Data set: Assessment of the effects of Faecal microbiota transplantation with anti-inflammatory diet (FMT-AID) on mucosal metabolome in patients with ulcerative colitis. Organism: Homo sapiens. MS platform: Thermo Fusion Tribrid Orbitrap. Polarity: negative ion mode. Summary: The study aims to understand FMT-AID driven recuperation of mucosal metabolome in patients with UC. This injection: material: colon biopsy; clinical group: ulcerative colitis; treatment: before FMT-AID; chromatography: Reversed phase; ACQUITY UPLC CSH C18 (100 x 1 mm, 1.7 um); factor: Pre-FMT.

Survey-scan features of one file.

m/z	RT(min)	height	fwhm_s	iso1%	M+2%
269.0529	2.24	1.9e4	14	-	-
161.0090	2.24	1.9e4	25	-	-
291.0350	2.24	1.3e4	11	-	-
266.0340	2.24	8.2e3	12	-	-
242.1763	2.24	7.8e3	18	-	-
497.1021	2.24	7.3e3	20	-	-
359.0734	2.27	6.6e4	39	-	-
152.0231	2.27	5.8e4	18	-	-
250.9516	2.27	4.3e4	18	-	-
302.0508	2.27	3.8e4	11	-	-
151.0296	2.27	3.4e4	12	-	-
151.0289	2.27	2.8e4	12	-	-
249.0032	2.27	2.7e4	16	-	-
151.0460	2.27	2.5e4	12	-	-
270.9757	2.27	2.4e4	14	-	-
289.0194	2.27	1.9e4	14	-	-
90.9950	2.27	1.6e4	27	-	-
267.0373	2.27	1.4e4	14	-	-
151.0068	2.27	1.3e4	16	-	-
208.9849	2.27	1.2e4	16	-	-
117.0078	2.27	1.0e4	12	-	-
226.0156	2.27	7.8e3	12	-	-
96.9618	2.27	6.7e3	12	-	-
142.9137	2.27	6.5e3	18	-	-
280.0689	2.30	9.6e4	28	10	-
395.0958	2.30	5.7e4	25	14	-
280.9842	2.30	4.0e4	14	-	-
91.0129	2.30	3.5e4	12	-	-
303.0597	2.30	3.1e4	11	-	-
236.0039	2.30	2.7e4	18	-	-
287.0012	2.30	2.1e4	14	-	-
151.0053	2.30	2.0e4	14	-	-
108.0202	2.30	1.9e4	16	-	-
150.0182	2.30	1.1e4	9	-	-
270.9852	2.30	9.3e3	14	-	-
248.9937	2.30	8.7e3	9	-	-
100.0402	2.30	7.0e3	41	-	-
396.1162	2.33	1.8e4	11	-	-
128.0190	2.33	1.4e4	7	-	-
418.0974	2.33	1.2e4	28	-	-
199.9813	2.33	9.2e3	23	-	-
123.9463	2.33	8.5e3	106	-	-
204.0336	2.36	5.3e4	23	-	-
273.0731	2.36	1.9e4	16	-	-
144.0301	2.36	1.6e4	62	-	-
126.0559	2.36	7.8e3	14	-	-
119.9468	2.36	7.0e3	14	-	-
360.1527	2.39	2.1e4	16	-	-
114.0559	2.39	8.7e3	99	-	-
166.9985	2.39	7.6e3	37	-	-
95.0249	2.39	7.1e3	14	-	-
101.0050	2.39	6.5e3	32	-	-
197.0316	2.39	6.4e3	14	-	-
312.0951	2.42	8.0e4	37	12	-
146.9658	2.42	7.9e4	20	-	-
329.0853	2.42	1.4e4	18	-	-
295.0936	2.42	1.1e4	7	-	-
148.0073	2.42	1.0e4	25	-	-
153.0668	2.42	9.8e3	27	-	-
177.0210	2.42	8.7e3	53	-	-
325.9973	2.42	7.2e3	9	-	-
156.0302	2.42	5.6e3	20	-	-
316.0415	2.44	5.2e4	12	-	-
383.1227	2.44	4.3e4	11	-	-
456.0840	2.44	1.9e4	12	-	-
378.0121	2.44	1.8e4	12	-	-
175.0247	2.44	1.6e4	11	-	-
330.0611	2.44	1.5e4	28	-	-
425.0054	2.44	9.7e3	9	-	-
243.0543	2.44	9.2e3	16	-	-
300.0162	2.44	6.9e3	7	-	-
155.0713	2.44	6.2e3	64	-	-
166.0145	2.47	7.6e4	92	10	-
310.0247	2.47	4.5e4	12	-	-
91.0129	2.47	4.1e4	25	-	-
324.9887	2.47	2.4e4	11	-	-
234.0021	2.47	8.1e3	62	-	-
238.0254	2.47	7.9e3	11	-	-
196.0615	2.47	7.6e3	12	-	-
260.0090	2.50	1.3e4	16	-	-
300.0256	2.50	1.2e4	11	-	-
243.0693	2.50	1.2e4	32	-	-
424.1365	2.50	1.0e4	9	-	-
139.0400	2.50	6.2e3	23	-	-
88.0402	2.53	7.8e4	18	-	-
198.0384	2.53	5.4e4	18	-	-
118.9985	2.53	1.2e4	105	-	-
327.9974	2.53	1.2e4	30	-	-
341.0391	2.56	6.3e4	18	-	-
554.1236	2.56	5.2e4	18	20	-
243.0550	2.56	1.8e4	12	-	-
342.9875	2.56	1.5e4	16	-	-
289.1212	2.56	1.4e4	20	-	-
373.0203	2.56	1.3e4	21	-	-
437.9674	2.56	1.3e4	18	-	-
299.1349	2.56	1.3e4	14	-	-
243.1035	2.56	1.2e4	18	-	-
307.0554	2.56	9.8e3	18	-	-
576.1057	2.56	8.5e3	16	-	-
304.1153	2.56	8.2e3	20	-	-
264.0127	2.56	7.0e3	12	-	-
360.9983	2.59	1.0e5	23	8	-
333.0941	2.59	8.5e4	18	14	-
88.9879	2.59	8.0e4	110	-	-
387.9849	2.59	6.9e4	18	-	-
319.0784	2.59	6.6e4	18	11	-
357.0553	2.59	6.6e4	16	12	-
379.0373	2.59	6.1e4	12	-	-
98.9557	2.59	4.7e4	229	-	-
511.1433	2.59	4.5e4	18	21	-
473.0741	2.59	2.8e4	12	-	-
290.0651	2.59	2.2e4	12	-	-
110.0246	2.59	2.1e4	48	-	-
200.0565	2.59	2.0e4	20	-	-
244.0595	2.59	1.9e4	18	-	-
269.0589	2.59	1.9e4	18	-	-
331.0786	2.59	1.7e4	18	-	-
333.0321	2.59	1.1e4	16	-	-
438.9851	2.59	6.8e3	16	-	-
72.2667	2.59	6.3e3	7	-	-
72.9929	2.62	4.9e4	138	-	-
406.1046	2.62	2.5e4	12	-	-
289.0776	2.62	2.5e4	14	-	-
389.0029	2.62	1.8e4	34	-	-
370.9967	2.62	1.8e4	28	-	-
243.0698	2.62	1.8e4	12	-	-
455.9724	2.62	1.6e4	20	-	-
289.0142	2.62	1.3e4	16	-	-
260.0453	2.62	1.3e4	25	-	-
267.0818	2.62	7.7e3	9	-	-
349.0889	2.62	7.4e3	9	-	-
216.9095	2.62	6.0e3	21	-	-
96.9617	2.62	5.9e3	21	-	-
75.0014	2.62	5.6e3	11	-	-
275.0101	2.65	7.5e4	34	-	-
321.0154	2.65	5.8e4	32	-	-
278.0182	2.65	2.7e4	32	-	-
276.0176	2.65	2.7e4	30	-	-
284.0257	2.65	1.6e4	32	-	-
326.9719	2.65	1.5e4	32	-	-
360.0991	2.65	1.2e4	25	-	-
342.9973	2.65	1.2e4	30	-	-
196.8852	2.65	9.9e3	137	-	-
231.0200	2.65	9.8e3	30	-	-
324.9925	2.65	9.3e3	9	-	-
328.0328	2.65	9.1e3	12	-	-
280.0137	2.65	9.0e3	30	-	-
106.0225	2.65	7.3e3	21	-	-
211.0612	2.68	9.3e3	119	-	-
456.9904	2.68	8.8e3	11	-	-
103.9200	2.68	6.9e3	23	-	-
137.0355	2.68	5.9e3	21	-	-
157.9008	2.71	2.9e4	64	-	-
451.1208	2.71	9.0e3	21	-	-
159.1026	2.71	7.0e3	62	-	-
422.0876	2.71	7.0e3	27	-	-
226.9276	2.74	1.5e4	114	-	-
178.8804	2.74	6.9e3	14	-	-
337.0643	2.74	6.8e3	14	-	-
194.9898	2.74	6.4e3	14	-	-
91.0129	2.77	4.0e4	18	-	-
100.0038	2.77	8.7e3	121	-	-
184.9857	2.80	2.6e4	147	-	-
186.9036	2.80	2.3e4	28	-	-
237.0915	2.80	2.1e4	21	-	-
196.9853	2.80	1.4e4	89	-	-
142.9137	2.80	1.1e4	53	-	-
101.0050	2.80	7.9e3	44	-	-
75.0156	2.80	6.9e3	82	-	-
446.9061	2.80	6.8e3	12	-	-
174.0230	2.83	2.8e4	23	-	-
229.0830	2.83	1.1e4	20	-	-
155.8740	2.83	1.0e4	46	-	-
150.0262	2.83	9.9e3	90	-	-
267.0813	2.83	8.9e3	21	-	-
188.8876	2.83	8.2e3	90	-	-
177.0208	2.83	8.0e3	11	-	-
199.0976	2.83	7.5e3	43	-	-
242.0106	2.86	2.5e4	21	-	-
180.9125	2.86	1.0e4	106	-	-
203.9364	2.86	8.8e3	44	-	-
164.8954	2.86	8.0e3	112	-	-
281.9502	2.86	7.8e3	14	-	-
170.9414	2.86	7.5e3	71	-	-
320.8865	2.86	6.4e3	32	-	-
303.0836	2.89	7.1e4	23	13	-
226.9181	2.89	4.2e4	112	-	-
76.0119	2.89	1.9e4	112	-	-
365.0505	2.89	1.5e4	43	-	-
325.0655	2.89	1.4e4	25	-	-
219.9313	2.89	1.3e4	122	-	-
479.9836	2.89	1.1e4	21	-	-
471.0360	2.89	1.1e4	25	-	-
283.9028	2.89	9.7e3	46	-	-
102.9329	2.89	8.6e3	30	-	-
250.9787	2.89	7.0e3	14	-	-
309.8797	2.89	5.7e3	23	-	-
330.0693	2.92	3.1e4	30	-	-
268.0710	2.92	3.1e4	35	-	-
350.0720	2.92	2.5e4	34	-	-
